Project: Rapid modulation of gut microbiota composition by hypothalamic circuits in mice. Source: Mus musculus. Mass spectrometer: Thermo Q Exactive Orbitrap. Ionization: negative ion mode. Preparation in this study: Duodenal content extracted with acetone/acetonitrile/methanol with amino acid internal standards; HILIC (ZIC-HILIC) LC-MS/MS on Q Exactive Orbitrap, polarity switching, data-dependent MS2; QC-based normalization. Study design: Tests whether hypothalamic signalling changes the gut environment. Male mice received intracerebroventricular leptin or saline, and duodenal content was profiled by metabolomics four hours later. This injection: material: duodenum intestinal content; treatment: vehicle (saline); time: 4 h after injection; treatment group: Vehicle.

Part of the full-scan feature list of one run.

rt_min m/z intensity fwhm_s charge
9.45 160.8433 4.1e7 19 -
9.45 162.8403 3.9e7 19 1
9.45 245.0435 1.0e7 16 1
9.45 197.8088 8.2e6 19 1
9.45 195.8117 6.6e6 19 1
9.45 255.8222 3.2e6 19 -
9.45 257.8193 3.2e6 22 -
9.45 187.1097 2.9e6 19 1
9.45 158.8479 2.7e6 19 -
9.45 154.9998 2.2e6 32 -
9.45 165.0349 1.5e6 10 -
9.45 166.8342 1.2e6 19 -
9.45 161.8436 1.0e6 19 -
9.45 259.8160 8.9e5 22 -
9.50 221.0937 1.5e6 13 1
9.50 373.2095 1.1e6 13 1
9.55 128.0367 2.7e6 16 -
9.55 115.0050 2.2e6 39 -
9.55 289.0694 1.7e6 10 1
9.55 93.0087 1.6e6 61 -
9.55 132.8692 1.1e6 106 -
9.61 133.0156 6.3e7 76 1
9.61 61.9883 6.5e6 29 -
9.61 208.9353 1.3e6 13 -
9.61 116.0731 1.2e6 13 -
9.61 126.9373 1.1e6 76 -
9.61 82.9546 9.7e5 22 -
9.66 139.9858 9.1e5 10 -
9.71 343.1989 1.9e6 13 1
9.71 379.1755 1.7e6 16 1
9.71 305.0181 1.3e6 13 -
9.71 244.1304 8.9e5 13 -
9.77 160.8432 2.0e7 16 -
9.77 217.1199 3.4e6 13 1
9.77 251.1038 2.6e6 13 -
9.77 197.8087 2.2e6 13 -
9.77 255.8222 1.8e6 13 -
9.77 257.8193 1.7e6 13 -
9.77 187.8618 1.7e6 13 -
9.77 189.8589 1.0e6 35 -
9.82 91.0044 1.7e8 32 -
9.88 215.0336 1.2e7 13 1
9.88 225.0622 6.5e6 13 1
9.88 89.0251 6.2e6 83 -
9.88 124.0087 5.3e6 10 -
9.88 254.9818 4.8e6 19 1
9.88 179.0571 4.3e6 13 -
9.88 242.0522 2.2e6 13 1
9.88 288.1564 9.5e5 16 1
9.93 180.0677 1.7e7 13 -
9.93 82.9724 6.3e6 19 -
9.93 190.0947 1.4e6 13 -
9.93 529.2620 1.1e6 13 1
10.04 91.0044 1.7e8 16 1
10.04 162.0784 2.2e7 12 1
10.04 404.1500 1.3e6 12 -
10.09 80.9753 6.3e7 19 -
10.09 117.0207 1.2e7 22 1
10.09 152.0495 4.8e6 16 1
10.09 218.9658 3.8e6 12 -
10.09 105.0205 2.6e6 25 1
10.09 197.8087 2.3e6 12 -
10.09 195.8116 1.7e6 12 -
10.09 220.9628 1.3e6 12 -
10.09 185.0231 1.0e6 12 -
10.09 146.0293 9.7e5 86 -
10.14 111.0214 4.2e6 12 -
10.14 115.0050 4.1e6 25 1
10.14 174.0417 2.0e6 16 1
10.14 195.0517 1.6e6 47 -
10.14 245.9843 1.0e6 32 -
10.19 140.9873 8.9e5 57 -
10.24 134.0189 2.0e6 51 -
10.24 182.9976 1.2e6 13 -
10.24 101.0254 1.1e6 13 -
10.24 164.8371 9.6e5 25 -
10.30 80.9753 1.7e7 19 -
10.30 160.8431 3.9e6 22 -
10.30 162.8402 3.8e6 22 -
10.30 152.9970 3.0e6 13 -
10.30 337.0443 1.4e6 13 -
10.30 287.0520 1.1e6 13 -
10.35 231.9321 1.2e7 35 -
10.35 254.9817 8.0e6 16 1
10.35 185.0229 4.1e6 10 1
10.35 187.9427 1.2e6 38 -
10.35 232.9314 1.1e6 32 1
10.40 91.0044 2.0e8 32 1
10.46 309.0584 1.5e6 10 -
10.51 366.0802 8.5e6 13 1
10.56 128.0367 6.3e6 41 1
10.56 206.1040 3.2e6 19 1
10.56 115.0050 2.8e6 9 -
10.56 209.0673 1.4e6 16 1
10.61 89.0251 6.1e6 32 -
10.61 111.0213 4.9e6 29 1
10.61 61.9883 2.5e6 19 -
10.61 151.0272 1.4e6 48 1
10.61 217.1198 1.2e6 13 -
10.61 174.9085 9.7e5 9 -
